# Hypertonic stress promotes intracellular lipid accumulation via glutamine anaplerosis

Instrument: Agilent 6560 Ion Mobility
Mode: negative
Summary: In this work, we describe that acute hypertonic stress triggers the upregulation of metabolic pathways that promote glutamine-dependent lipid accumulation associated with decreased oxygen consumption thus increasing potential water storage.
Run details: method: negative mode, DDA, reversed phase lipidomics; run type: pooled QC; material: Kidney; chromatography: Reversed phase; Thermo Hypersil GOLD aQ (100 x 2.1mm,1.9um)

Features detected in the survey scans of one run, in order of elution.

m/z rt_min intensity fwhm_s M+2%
146.966 1.09 6.0e3 6 -
319.066 1.10 7.3e3 6 -
335.062 1.10 4.0e3 7 -
181.991 1.11 9.1e3 8 -
334.077 1.11 7.4e3 5 -
200.056 1.11 5.9e3 8 -
311.049 1.11 5.2e3 5 -
333.032 1.11 4.2e3 4 -
110.025 1.13 6.7e3 8 -
350.071 1.13 5.5e3 5 -
113.061 1.13 4.0e3 13 -
341.116 1.13 3.7e3 8 -
252.081 1.14 6.1e3 7 -
248.055 1.14 4.6e3 7 -
133.015 1.14 4.6e3 8 -
151.050 1.14 4.5e3 8 -
491.159 1.15 4.8e3 7 -
111.020 1.15 4.2e3 6 -
198.075 1.15 4.2e3 7 -
271.070 1.15 3.9e3 9 -
125.035 1.16 5.9e3 7 -
164.039 1.17 7.0e3 5 -
172.121 1.17 6.6e3 6 -
232.059 1.17 5.5e3 7 -
118.051 1.17 4.2e3 5 -
130.087 1.18 9.6e3 6 -
147.045 1.18 8.3e3 6 -
214.048 1.18 5.0e3 7 -
357.109 1.18 4.3e3 6 -
383.105 1.20 7.4e3 6 -
382.105 1.20 4.0e3 4 -
200.130 1.20 3.8e3 6 -
186.113 1.20 3.6e3 11 -
339.100 1.21 6.8e3 7 -
203.035 1.21 5.3e3 4 -
189.059 1.21 3.6e3 8 -
189.057 1.22 4.3e3 9 -
214.145 1.23 8.2e3 8 -
186.046 1.23 3.9e3 7 -
187.098 1.25 9.4e3 9 -
228.161 1.25 9.2e3 6 -
227.092 1.25 4.5e3 6 -
171.067 1.25 3.9e3 7 -
115.020 1.25 3.8e3 8 -
297.171 1.25 1.0e4 7 -
211.098 1.25 8.4e3 7 -
167.108 1.27 6.2e3 13 -
177.055 1.30 5.0e3 11 -
313.166 1.31 4.0e3 12 -
215.129 1.32 4.5e3 8 -
341.162 1.34 6.3e3 9 -
229.144 1.34 4.2e3 9 -
369.228 1.35 6.8e3 11 -
315.196 1.39 9.7e3 11 -
279.160 1.39 4.0e3 17 -
373.187 1.40 3.7e3 13 -
270.207 1.40 3.7e3 7 -
420.250 1.41 4.1e3 10 -
283.111 1.42 1.0e4 7 -
315.138 1.44 8.5e3 7 -
295.155 1.44 5.5e3 13 -
271.207 1.44 4.1e3 10 -
351.217 1.45 4.9e3 12 -
267.160 1.46 3.6e3 8 -
209.154 1.47 6.6e3 10 -
311.151 1.47 6.0e3 5 -
207.139 1.48 8.0e3 9 -
239.129 1.50 6.0e3 20 -
478.302 1.52 6.7e3 12 -
297.153 1.56 5.6e3 19 -
265.148 1.57 3.7e3 20 -
279.196 1.69 8.3e3 17 -
146.965 1.89 4.5e3 28 -
130.966 1.97 4.5e3 25 -
174.955 2.01 4.6e3 16 -
204.990 3.01 3.8e3 16 -
279.196 3.04 3.8e3 20 -
478.302 3.06 4.3e3 22 -
259.001 3.06 3.6e3 79 -
437.018 3.21 3.7e3 30 -
341.005 3.25 4.0e3 29 -
323.009 3.26 3.6e3 42 -
339.006 3.27 3.7e3 39 -
401.008 3.31 3.8e3 25 -
357.002 3.31 3.7e3 38 -
455.014 3.33 3.8e3 37 -
355.012 3.33 3.7e3 20 -
391.003 3.37 3.8e3 46 -
308.999 3.39 3.8e3 46 -
537.019 3.41 4.1e3 24 -
579.026 3.41 3.6e3 14 -
423.007 3.42 3.6e3 19 -
265.148 3.43 8.8e3 17 -
341.004 3.45 4.2e3 14 -
373.009 3.45 3.9e3 50 -
307.002 3.48 3.6e3 37 -
411.012 3.49 3.6e3 17 -
433.010 3.50 3.8e3 26 -
243.160 3.52 4.1e3 14 -
492.317 3.54 4.2e3 13 -
